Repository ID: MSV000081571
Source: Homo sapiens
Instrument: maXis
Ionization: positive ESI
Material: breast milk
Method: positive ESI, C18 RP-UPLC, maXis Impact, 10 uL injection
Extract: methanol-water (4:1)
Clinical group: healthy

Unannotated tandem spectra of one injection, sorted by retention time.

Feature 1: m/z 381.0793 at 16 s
203.0587	89
215.0342	54
366.1159	62
381.0790	999

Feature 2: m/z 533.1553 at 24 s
182.0321	163
191.0374	325
200.0433	339
251.0652	70
254.0514	61
261.0263	86
263.0602	321
272.0644	418
279.0384	106
281.0668	243
321.0478	176
332.0853	82
344.0872	85
353.0897	456
362.0972	999
363.0979	66
365.1091	73
381.0716	76

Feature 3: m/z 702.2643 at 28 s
127.0383	23
145.0484	122
163.0597	450
164.0658	38
181.0689	34
191.0382	25
200.0515	25
263.0600	33
272.0668	36
281.0673	45
325.1130	153
343.1229	68
344.0832	20
353.0911	124
362.0967	999
363.0991	38
365.1056	571
366.1089	32

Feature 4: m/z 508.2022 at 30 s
97.0289	24
103.0528	30
120.0800	999
121.0829	74
131.0464	23
138.0583	22
144.0692	21
145.0489	39
149.0567	78
166.0854	647
167.0868	73
261.0324	31
279.0384	34
321.0462	38
365.1059	475

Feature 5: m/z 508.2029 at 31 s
120.0800	999
121.0845	60
131.0496	94
138.0519	45
145.0526	59
149.0558	44
163.0616	72
166.0849	707
167.0913	58
168.0665	51
261.0282	60
262.0298	36
279.0362	102
305.0821	36
347.0935	79
362.1078	50
365.1056	806
366.1056	38

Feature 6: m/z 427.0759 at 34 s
158.9967	105
170.9980	115
185.0126	139
189.0093	134
201.0081	207
203.0150	88
207.0158	112
214.0057	77
219.0144	187
231.0151	105
237.0263	267
246.0583	88
261.0249	373
279.0386	999
280.0425	92
321.0554	133
365.1076	178
366.1050	185

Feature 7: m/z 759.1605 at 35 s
163.0643	90
261.0316	260
279.0396	680
281.0290	89
297.0593	81
321.0485	697
322.0531	231
365.1097	160
417.0475	381
419.0461	155
435.0546	475
436.0636	161
437.0509	187
483.1036	999
484.1055	191
485.1006	91
543.1237	101
603.1440	600

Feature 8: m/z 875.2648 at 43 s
168.0691	61
204.0856	84
276.9942	53
329.9912	52
332.0441	55
362.0953	999
365.1011	231
369.0283	62
385.1179	82
398.9973	60
452.0176	51
455.9931	58
530.0928	56
533.1554	64
534.1711	60
702.2184	60
702.7264	52
860.7834	52

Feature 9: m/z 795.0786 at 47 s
168.0656	49
174.0568	112
284.0432	71
365.1057	173
366.0271	51
383.0639	62
411.4963	51
436.9096	56
451.1666	64
454.4656	49
496.0719	61
503.0276	56
516.0628	69
531.5616	63
578.4086	49
644.0133	999
645.0178	167
646.0258	72

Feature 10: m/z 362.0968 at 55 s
91.0425	240
101.0210	238
143.1160	249
144.0216	265
145.0450	293
163.0587	450
182.0299	437
191.0358	999
200.0482	389
201.0103	579
261.0278	951
279.0373	380
283.1487	247
287.9601	274
291.3554	247
298.9939	318
347.0894	414
353.0919	341

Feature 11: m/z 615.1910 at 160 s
198.9986	42
201.1257	60
261.0302	45
279.0960	69
295.1117	46
301.0751	127
302.0896	69
305.1178	53
337.1065	999
338.1086	321
363.0615	55
365.1031	51
388.8867	42
394.2123	45
402.7089	53
461.9561	44
464.0774	42
546.0716	56

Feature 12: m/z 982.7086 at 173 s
116.0723	205
120.0816	124
186.0739	81
198.1189	118
226.1195	999
244.1276	121
324.1534	192
341.1837	525
342.1919	126
349.1873	100
460.2244	179
921.4399	130
928.9507	102
954.1909	85
954.4559	110
978.1954	115
978.4810	109
978.9438	123

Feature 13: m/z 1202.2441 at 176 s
116.0741	43
198.1214	94
226.1191	609
227.1070	68
324.1568	63
337.1504	44
341.1816	788
342.1856	98
460.2159	75
469.2401	53
695.4072	72
800.3928	56
945.4536	50
1163.2250	65
1163.5647	82
1163.8877	119
1164.2344	91
1202.2474	999

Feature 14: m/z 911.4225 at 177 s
116.0685	195
120.0790	208
129.1013	464
198.1234	169
209.0883	130
226.1184	999
240.1334	326
321.1964	150
339.2024	284
341.1800	385
349.1837	165
357.2146	126
460.2190	151
602.8142	127
794.9078	125
907.1812	126
908.1840	131
911.4188	597

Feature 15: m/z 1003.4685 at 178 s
115.0870	140
116.0694	111
129.0995	116
198.1212	223
226.1186	999
227.1000	225
227.1224	134
274.0940	107
324.1552	232
341.1814	953
342.1843	157
460.2204	113
890.4103	118
928.0928	103
965.1087	175
965.4468	110
966.1093	129
1003.4642	787

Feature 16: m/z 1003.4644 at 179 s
110.0695	156
115.0878	215
116.0712	208
186.0800	224
198.1233	197
226.1167	999
227.1206	230
314.1463	162
324.1575	228
337.1508	180
341.1817	888
342.1860	259
363.1649	168
366.1381	242
460.2188	216
890.0671	187
965.1125	158
1003.4674	639

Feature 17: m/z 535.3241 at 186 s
102.0536	163
181.0952	478
197.1280	138
208.1080	451
209.0896	287
215.1398	133
226.1169	127
227.1048	236
233.0944	150
243.1358	171
244.1626	999
245.1252	140
245.1668	255
261.0884	199
337.1531	220
338.1342	402
422.2415	128
526.7715	258

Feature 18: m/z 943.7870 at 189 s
147.0788	130
204.0863	112
217.1341	171
241.0845	103
245.1290	181
257.1220	298
258.1082	408
259.1107	114
275.1374	284
276.1334	110
373.1866	335
374.1871	117
519.2545	999
520.2576	381
738.0118	206
771.3716	106
938.7787	108
943.7931	867

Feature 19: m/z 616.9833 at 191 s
102.0540	275
129.1008	231
136.0742	999
181.0950	514
197.1273	238
208.1079	333
209.0926	430
215.1390	275
226.1549	469
227.1030	214
233.0948	239
261.0877	337
283.1269	277
338.1330	441
423.2209	177
450.2306	267
451.2230	290
561.9615	243

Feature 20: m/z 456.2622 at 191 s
115.0844	149
129.1011	546
167.0789	109
183.1499	98
185.0901	180
195.0759	158
197.1318	110
214.1536	136
226.1183	203
226.1554	999
242.1850	105
306.1091	215
316.1437	228
323.1422	114
339.2030	110
339.2370	292
341.1424	215
361.2428	155

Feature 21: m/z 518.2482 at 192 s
110.0693	311
116.0693	132
136.0736	190
162.0991	113
197.1048	185
212.1009	310
213.1234	999
235.1180	141
247.1066	239
281.1286	147
299.1336	315
321.1277	219
324.6585	209
339.1391	313
367.1368	167
408.1977	309
418.1812	157
436.1888	420

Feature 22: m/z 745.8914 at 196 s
120.0775	101
136.0768	142
175.1181	124
190.0961	100
212.1040	300
217.0802	122
268.1651	147
271.1385	100
274.1884	95
299.1293	128
512.3011	111
552.3009	274
552.7955	165
553.2983	152
571.3571	186
668.4062	776
669.4094	178
745.8929	999

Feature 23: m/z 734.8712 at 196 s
102.0537	315
129.1010	525
209.0931	336
215.1415	286
226.1536	659
261.0890	297
338.1322	566
363.1866	256
423.2261	854
434.2227	305
438.2354	999
439.2336	277
451.2178	477
452.2206	300
582.2587	279
659.3743	784
660.3759	386
734.8703	734

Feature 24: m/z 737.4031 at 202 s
116.0714	58
136.0764	69
147.0726	72
157.1075	163
183.1484	646
184.1526	78
211.1431	540
212.1496	112
227.1030	77
261.1435	331
262.1445	102
314.1336	66
341.1822	74
358.1962	999
359.2015	209
431.2943	137
438.2314	171
450.3253	66

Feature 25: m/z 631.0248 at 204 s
169.1340	485
183.1491	280
197.1286	275
200.1034	954
201.0846	831
211.1426	339
226.1183	681
233.1263	333
257.1269	301
354.1765	999
365.1918	295
382.2183	353
425.2500	294
453.2459	667
467.2632	412
524.3249	401
552.3167	813
566.3264	809

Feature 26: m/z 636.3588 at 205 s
110.0705	638
181.0977	328
183.1485	568
205.1174	511
208.1064	543
209.0921	409
211.1447	338
252.1098	469
294.1796	601
322.1753	604
363.2065	377
392.2284	368
393.2157	519
420.2301	999
420.7283	355
448.2299	631
588.3487	490
627.3540	411

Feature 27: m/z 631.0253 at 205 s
101.0688	286
169.1327	385
197.1285	297
198.1261	233
200.1022	806
201.0872	565
211.1433	285
218.1126	372
226.1178	858
325.1891	274
354.1774	999
453.2466	677
467.2580	437
552.3179	647
553.3256	211
566.3291	632
567.3282	217
628.3207	275

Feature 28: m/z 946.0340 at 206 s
211.1440	95
218.1130	133
226.1183	236
257.1230	87
339.2020	137
354.1778	349
355.1760	96
414.2357	366
415.2376	123
453.2468	267
467.2618	249
538.3345	105
552.3189	194
566.3287	297
567.3318	109
665.3981	397
666.3986	195
946.0356	999

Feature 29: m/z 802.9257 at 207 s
183.1481	89
198.1237	130
226.1181	570
227.1210	62
230.1135	83
231.0974	83
248.1244	101
327.1661	104
328.1511	110
339.2018	58
345.1771	999
346.1803	169
436.2553	86
555.3111	55
581.2748	56
598.3013	79
709.3329	63
726.3620	59

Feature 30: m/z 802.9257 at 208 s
183.1483	77
198.1230	130
226.1181	633
227.1211	73
230.1131	86
231.0974	67
248.1242	99
327.1664	112
328.1511	108
345.1767	999
346.1793	186
377.2192	70
436.2551	89
470.2430	56
581.2757	73
598.3007	62
709.3353	67
726.3583	58

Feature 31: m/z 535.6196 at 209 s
115.0848	183
183.1486	203
198.1233	299
208.1078	249
209.0925	172
226.1178	999
227.1194	170
294.1801	161
322.1761	181
323.1730	150
327.1674	158
328.1503	133
339.2017	202
345.1754	272
377.2160	169
436.2540	206
452.2337	170
470.2475	178

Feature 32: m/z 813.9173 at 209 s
183.1485	108
198.1219	106
208.1086	200
226.1176	460
230.1130	121
248.1246	100
322.1755	90
327.1653	104
339.2027	104
345.1760	999
346.1801	238
367.1564	119
581.2771	95
802.4017	135
804.9079	399
805.4149	371
805.9187	227
813.9149	199

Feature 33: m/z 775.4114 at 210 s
169.1315	980
183.1496	757
211.1441	550
217.1335	438
230.1119	527
252.1057	519
280.1629	722
282.1828	497
365.2112	438
448.2303	608
476.2334	722
519.2664	512
522.7979	628
523.2941	422
567.2861	515
578.2689	999
691.3538	830
729.3981	689

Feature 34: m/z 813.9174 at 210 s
115.0859	161
136.0768	170
149.0738	140
198.1226	141
209.0930	174
226.1176	524
227.1227	253
230.1153	145
248.1231	171
328.1502	255
345.1786	999
346.1790	295
367.1534	204
581.2805	254
804.9155	449
805.4166	481
808.4021	135
813.9063	371

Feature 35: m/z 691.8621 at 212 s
101.0699	145
129.0996	179
133.0613	341
185.0912	372
213.0891	270
226.1193	312
226.1546	372
227.0677	197
230.1135	146
244.0926	402
323.1340	228
339.2317	152
341.1443	999
342.1494	153
426.2318	150
454.2253	228
555.3143	339
668.3970	173

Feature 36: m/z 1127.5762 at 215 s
126.0541	105
138.0535	335
168.0647	405
186.0749	290
204.0875	455
205.0852	75
211.1454	46
274.0856	41
365.1051	50
366.1390	999
367.1400	186
415.2541	40
569.2107	50
668.3483	48
731.2623	58
732.2695	49
917.5263	45
974.0293	40

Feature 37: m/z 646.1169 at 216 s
115.0847	269
129.1015	547
169.1322	503
171.1473	750
197.1272	380
198.1236	259
199.1076	285
199.1431	999
211.1438	245
226.1192	886
226.1552	328
227.1026	834
230.1516	263
261.0892	256
312.2286	178
340.1855	412
409.2819	203
600.2682	190

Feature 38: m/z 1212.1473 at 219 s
266.1243	44
415.2564	43
450.2105	86
467.2364	42
529.2951	33
578.2680	108
579.2716	36
666.3605	47
691.3528	124
692.3521	47
854.4124	127
855.4165	49
862.4753	87
863.4725	35
1005.0236	37
1143.6649	30
1204.1300	48
1212.1466	999

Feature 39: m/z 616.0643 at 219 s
110.0711	299
136.0749	999
169.1333	252
183.1485	207
197.1282	135
226.1176	144
266.1252	219
275.1574	139
279.0972	153
294.1487	138
315.1529	199
332.1793	154
450.2082	214
467.2370	146
502.2080	168
561.2360	162
578.2662	384
591.2985	240

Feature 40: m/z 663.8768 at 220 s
115.0863	265
129.1015	716
143.1169	717
169.1330	546
171.1122	999
185.1645	170
197.1284	334
198.1235	384
199.1076	319
211.1434	198
226.1183	894
226.1551	266
227.1025	866
230.1490	246
270.1805	856
310.2118	205
340.1874	466
600.2692	182

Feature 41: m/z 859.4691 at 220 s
183.1488	58
198.1231	110
226.1186	497
227.1216	53
230.1143	85
242.1497	86
248.1242	90
327.1661	107
328.1515	88
345.1768	999
346.1801	172
436.2566	117
470.2435	68
555.3126	94
598.3021	88
697.3697	107
780.4249	117
839.4439	46

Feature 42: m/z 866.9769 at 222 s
169.1339	205
183.1490	278
211.1431	249
233.1273	407
261.1230	587
280.1664	175
298.1764	176
360.1931	256
415.2559	438
426.2351	163
443.2250	169
461.2395	215
571.2913	157
589.2984	286
659.3492	283
729.4036	273
862.4771	185
866.9756	999

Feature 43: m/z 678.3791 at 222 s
129.1016	465
143.1170	789
169.1324	721
171.1146	979
197.1289	397
198.1234	594
199.1091	357
204.1324	386
211.1440	221
226.1183	999
226.1543	502
227.1028	991
270.1808	998
340.1883	295
367.2357	272
374.1709	284
480.3201	244
600.2664	227

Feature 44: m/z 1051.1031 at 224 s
183.1495	104
211.1440	173
218.1134	77
226.1183	97
324.2275	54
354.1765	127
414.2338	253
415.2363	52
453.2465	180
552.3150	132
553.3181	59
776.4659	52
875.5367	87
888.9893	103
889.4894	109
889.9894	57
965.5510	58
1051.1013	999

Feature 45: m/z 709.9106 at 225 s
159.1121	361
169.1329	145
198.1233	234
200.1023	333
201.0863	263
218.1122	173
226.1180	999
226.1537	288
227.1201	124
233.1285	148
325.1873	139
354.1773	480
380.7378	125
437.2808	120
453.2463	306
552.3179	247
648.4413	140
663.4106	250

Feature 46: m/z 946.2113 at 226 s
159.1120	227
200.1025	296
201.0880	196
218.1134	346
226.1184	807
325.1871	254
354.1758	726
414.2342	999
415.2383	209
453.2459	401
552.3103	244
613.8620	302
614.3632	205
663.4020	310
712.9332	197
756.4487	220
805.9811	258
873.5555	252

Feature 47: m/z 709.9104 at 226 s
159.1113	376
169.1322	236
183.1482	139
198.1230	182
200.1035	310
201.0862	294
211.1412	140
218.1133	159
226.1175	999
226.1520	229
233.1260	152
243.1443	175
354.1762	569
380.7369	145
453.2431	343
552.3184	289
648.4443	182
663.4158	171

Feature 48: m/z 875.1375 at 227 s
110.0718	175
132.0760	173
156.0756	557
197.1277	235
226.0812	396
243.1079	999
352.1975	796
353.1978	205
355.1231	193
372.1514	645
423.2361	329
485.2373	282
529.7999	182
530.3013	232
633.3737	569
634.3721	304
782.9067	198
862.4785	240

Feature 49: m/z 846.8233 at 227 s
115.0879	170
136.0748	188
169.1342	215
198.1228	327
226.1167	999
226.1557	188
227.1056	265
268.1632	425
313.1853	300
354.1737	377
367.2319	508
480.3153	382
552.3138	173
663.4086	256
679.4149	264
756.9474	185
792.4974	201
812.4351	313

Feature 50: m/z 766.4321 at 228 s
115.0860	254
129.1011	320
169.0963	480
169.1326	310
198.1231	487
226.1181	999
227.1023	815
268.1652	762
313.1873	320
340.1867	467
367.2334	551
480.3181	409
580.3451	335
600.2706	240
679.4142	520
680.4164	243
692.0314	290
692.3676	321

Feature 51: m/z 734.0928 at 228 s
183.1486	544
185.1639	617
200.1024	641
201.0862	550
211.1425	305
213.1592	667
218.1137	470
226.1177	768
233.1287	346
310.2109	411
325.1878	243
354.1768	999
414.2343	437
453.2451	889
454.2497	226
552.3141	640
564.3129	370
663.3831	347

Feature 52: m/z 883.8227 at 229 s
169.1329	807
183.1478	832
197.1281	600
199.1805	833
205.1172	999
211.1428	672
227.1738	608
230.1138	661
252.1080	841
280.1655	929
282.1806	568
341.2172	568
448.2293	782
572.3280	876
589.3194	549
729.4039	937
804.4328	548
862.4754	888

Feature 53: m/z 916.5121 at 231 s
183.1490	46
198.1230	63
226.1183	399
227.1213	47
230.1133	47
248.1239	59
327.1666	87
328.1514	75
345.1767	999
346.1795	167
355.2346	54
436.2557	85
470.2440	39
555.3133	81
598.3008	49
697.3730	74
780.4237	101
781.4269	46

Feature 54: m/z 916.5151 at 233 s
183.1492	53
198.1244	80
226.1189	446
227.1212	58
230.1142	50
231.0984	43
248.1242	59
327.1677	90
328.1534	78
345.1778	999
346.1805	173
355.2344	51
436.2560	91
555.3162	78
598.3030	61
697.3720	81
780.4247	88
781.4304	44

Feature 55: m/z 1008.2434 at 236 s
218.1140	261
226.1190	355
256.1088	200
325.1883	211
354.1783	498
355.1790	296
414.2362	999
415.2383	224
453.2482	304
552.3156	251
613.3408	235
613.8474	186
663.4009	170
849.4902	231
849.9933	261
899.0263	326
899.5273	340
900.0261	214

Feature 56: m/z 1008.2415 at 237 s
200.1030	215
218.1137	363
226.1187	500
256.1089	241
325.1870	208
354.1773	645
355.1781	415
414.2353	999
415.2379	217
453.2468	411
552.3157	261
613.3387	221
663.4036	197
849.4912	223
849.9921	265
899.0248	358
899.5252	341
900.0267	215

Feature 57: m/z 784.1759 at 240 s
110.0705	299
132.0761	384
136.0747	382
169.1322	441
183.1481	532
197.1280	364
205.1177	419
211.1435	385
226.0818	488
243.1085	999
252.1092	396
280.1656	549
355.1224	302
365.2053	272
372.1509	864
448.2287	407
485.2350	476
729.4022	340

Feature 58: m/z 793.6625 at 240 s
110.0695	541
132.0773	504
183.1491	509
205.1168	355
209.0553	471
211.1430	313
215.1393	274
226.0827	681
226.1177	370
243.1074	999
252.1065	324
351.2022	277
355.1229	321
372.1514	839
379.1971	312
415.2509	265
448.2278	254
485.2350	284

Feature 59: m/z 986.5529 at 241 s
226.1178	277
244.1651	474
297.1563	181
351.2016	786
379.1990	895
380.2004	247
396.2259	228
450.2722	209
478.2654	999
479.2673	279
495.2927	307
591.3514	361
608.3771	563
609.3829	193
977.0493	209
977.5466	335
978.0383	199
986.5500	932

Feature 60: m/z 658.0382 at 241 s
136.0740	392
169.1339	372
198.1255	547
226.1172	851
227.1028	999
228.1338	304
244.1673	324
261.0902	296
340.1889	515
351.1991	397
379.1989	571
478.2625	407
485.2347	323
495.2893	398
590.3627	464
598.3228	296
600.2709	334
608.3701	567
